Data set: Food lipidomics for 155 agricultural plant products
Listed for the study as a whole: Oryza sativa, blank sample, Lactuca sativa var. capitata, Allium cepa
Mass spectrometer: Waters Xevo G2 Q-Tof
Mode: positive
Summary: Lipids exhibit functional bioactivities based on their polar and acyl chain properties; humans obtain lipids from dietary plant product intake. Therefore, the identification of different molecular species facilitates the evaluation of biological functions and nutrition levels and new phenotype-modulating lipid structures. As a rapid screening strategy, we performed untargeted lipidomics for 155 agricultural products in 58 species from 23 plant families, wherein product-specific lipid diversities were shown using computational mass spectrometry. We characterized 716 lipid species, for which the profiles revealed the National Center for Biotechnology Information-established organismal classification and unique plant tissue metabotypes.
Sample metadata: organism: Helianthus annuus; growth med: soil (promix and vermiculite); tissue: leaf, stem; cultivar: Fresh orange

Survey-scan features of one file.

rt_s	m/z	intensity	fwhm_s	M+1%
439	1079.890	3.4e2	7	-
439	1080.903	6.2e2	2	-
439	748.580	4.8e2	2	-
439	933.770	4.1e2	3	-
439	171.149	3.7e2	3	-
439	391.285	1.3e3	37	-
439	1038.883	8.0e2	5	-
439	890.022	7.8e2	4	-
439	889.553	7.0e2	3	-
439	1003.845	6.9e2	3	53
439	111.092	5.3e2	9	-
439	868.741	5.1e2	1	-
439	551.424	4.9e2	1	-
439	1445.951	3.7e2	2	-
440	782.555	5.7e2	9	-
440	749.611	3.4e2	2	-
440	167.033	3.4e2	2	-
440	910.525	3.3e2	4	-
440	908.541	3.1e2	3	-
440	391.280	1.3e3	3	-
440	890.037	7.6e2	5	80
440	688.485	6.8e2	11	-
440	710.470	6.6e2	3	-
440	1443.969	6.2e2	5	-
440	871.712	3.3e2	14	-
440	656.606	6.5e2	3	-
440	759.556	4.9e2	7	-
441	534.431	6.0e2	2	-
441	1448.945	3.1e2	9	-
441	908.755	3.5e2	9	-
441	1466.018	3.4e2	4	-
441	1038.869	1.2e3	3	84
441	1467.990	8.1e2	7	-
441	756.551	7.7e2	7	-
441	713.491	6.5e2	8	-
441	1040.882	4.7e2	8	-
441	752.663	3.5e2	4	-
442	651.383	7.6e2	4	-
442	1467.018	7.4e2	11	-
442	575.501	6.7e2	5	-
443	1441.988	4.0e2	8	-
443	895.553	3.1e2	10	-
443	920.303	5.8e2	6	-
443	902.771	5.2e2	5	79
444	1038.851	7.2e2	5	90
444	907.749	7.2e2	5	-
444	902.047	3.3e2	7	-
445	1009.819	9.1e2	7	53
445	948.787	8.8e2	5	-
445	1022.841	8.6e2	4	-
445	983.603	8.1e2	5	-
445	914.779	7.9e2	4	-
445	170.134	7.6e2	10	-
445	906.738	5.9e2	6	-
445	915.769	5.8e2	5	-
445	980.780	3.5e2	4	-
445	896.557	3.3e2	8	-
446	914.669	7.8e2	4	-
446	553.418	5.9e2	4	-
446	898.677	5.8e2	9	-
446	1024.823	4.6e2	6	-
446	891.538	3.6e2	5	-
448	149.019	6.0e2	9	-
448	908.502	5.3e2	9	-
448	1443.007	5.1e2	12	-
448	576.497	3.6e2	4	-
448	540.456	3.4e2	7	-
448	169.136	3.4e2	6	-
448	596.474	3.4e2	8	-
448	1010.855	3.3e2	12	-
448	750.693	1.3e3	5	62
448	1470.011	7.0e2	3	-
448	457.375	5.6e2	5	-
448	697.480	4.0e2	10	-
448	618.623	3.2e2	5	-
449	534.419	8.8e2	13	-
449	921.753	7.6e2	5	-
449	1465.996	5.6e2	8	-
449	922.784	4.1e2	8	-
449	782.677	3.4e2	11	-
450	918.753	1.0e3	5	-
450	894.548	5.8e2	10	-
450	643.342	5.4e2	9	-
450	706.644	4.2e2	5	-
451	783.561	5.6e2	3	-
451	536.342	4.9e2	10	-
451	274.274	4.2e2	4	-
451	1449.993	4.1e2	2	-
451	870.639	4.0e2	3	-
451	882.726	3.4e2	4	-
452	780.558	4.1e2	17	-
452	620.647	3.3e2	5	-
452	766.646	3.2e2	6	-
452	688.490	1.3e3	12	-
452	766.696	8.1e2	6	45
452	1009.839	8.0e2	11	-
452	716.515	6.8e2	18	-
452	1465.944	5.6e2	5	-
452	756.560	4.9e2	11	-
452	409.371	4.9e2	2	-
452	829.685	4.5e2	4	-
452	834.763	4.2e2	8	-
453	919.781	8.7e2	4	-
453	1158.893	5.3e2	4	-
453	782.567	5.1e2	11	-
453	1110.876	5.0e2	5	-
453	1038.873	4.3e2	7	-
453	784.576	3.7e2	6	-
453	413.326	3.4e2	3	-
453	445.374	1.2e3	15	-
453	543.487	8.7e2	4	-
453	392.288	3.8e2	11	-
454	712.488	1.1e3	9	-
454	539.556	1.0e3	7	-
454	756.537	6.5e2	7	-
454	575.497	5.8e2	10	-
454	835.785	3.9e2	3	-
454	871.680	3.6e2	5	-
454	147.933	1.2e3	22	-
454	188.958	1.2e3	15	-
454	758.566	1.1e3	10	-
454	872.561	1.1e3	6	29
454	203.181	1.0e3	8	-
454	391.335	8.5e2	8	-
454	596.486	7.0e2	9	-
454	691.510	6.7e2	5	64
454	269.228	5.6e2	15	-
454	580.423	5.5e2	9	-
454	551.434	5.3e2	11	-
454	534.426	4.7e2	3	-
454	686.638	3.5e2	5	-
455	149.933	1.3e3	13	-
455	190.959	1.1e3	21	-
455	766.684	8.9e2	3	-
455	552.432	6.1e2	10	-
455	780.547	4.4e2	30	-
455	1061.895	3.6e2	6	-
455	167.034	3.6e2	11	-
456	177.166	1.4e3	10	21
456	444.378	1.1e3	9	-
456	1008.831	1.1e3	9	-
456	551.421	1.1e3	11	-
456	712.497	1.0e3	11	-
456	928.783	7.4e2	15	-
456	583.457	7.1e2	4	-
456	597.429	6.6e2	5	-
456	579.420	6.1e2	11	-
456	575.503	5.4e2	22	38
456	695.462	5.3e2	8	-
456	335.271	4.5e2	4	-
456	673.483	3.8e2	23	-
456	457.386	3.6e2	5	-
456	347.279	3.5e2	4	-
457	595.446	7.9e2	12	-
457	759.576	6.3e2	20	-
457	911.801	6.0e2	11	-
457	598.437	5.9e2	10	-
457	540.562	4.6e2	8	-
457	891.051	3.4e2	5	99
457	718.558	3.1e2	7	-
457	875.803	3.1e2	10	48
458	893.541	1.0e3	16	-
458	872.589	9.0e2	16	-
458	792.703	7.3e2	5	-
458	149.025	6.8e2	22	-
458	1464.971	6.8e2	9	-
458	596.449	5.0e2	6	-
458	926.764	4.2e2	6	-
458	1468.985	3.6e2	7	-
460	391.272	1.2e3	10	-
460	764.629	1.1e3	9	-
460	691.499	8.4e2	34	-
460	873.681	8.2e2	7	-
460	536.325	4.3e2	6	-
460	754.688	4.1e2	6	-
460	890.056	3.3e2	11	-
461	942.797	1.3e3	7	-
461	1025.869	6.4e2	4	-
461	890.541	6.1e2	7	-
461	169.133	5.4e2	20	-
461	409.379	4.6e2	16	-
461	756.547	4.2e2	11	-
461	765.620	3.5e2	10	-
462	964.795	1.0e3	6	-
462	943.813	1.0e3	6	-
462	712.471	9.6e2	8	-
462	895.636	9.2e2	4	-
462	1011.845	7.9e2	12	-
462	915.691	6.8e2	5	-
462	1134.915	6.0e2	5	60
462	916.681	5.5e2	7	-
462	652.641	4.7e2	10	-
462	691.525	4.6e2	10	-
462	1465.989	4.4e2	15	-
462	715.494	3.9e2	9	-
465	781.561	4.3e2	7	-
465	429.374	3.1e2	14	-
466	713.488	6.2e2	22	-
466	241.198	4.6e2	11	-
466	780.703	9.2e2	12	-
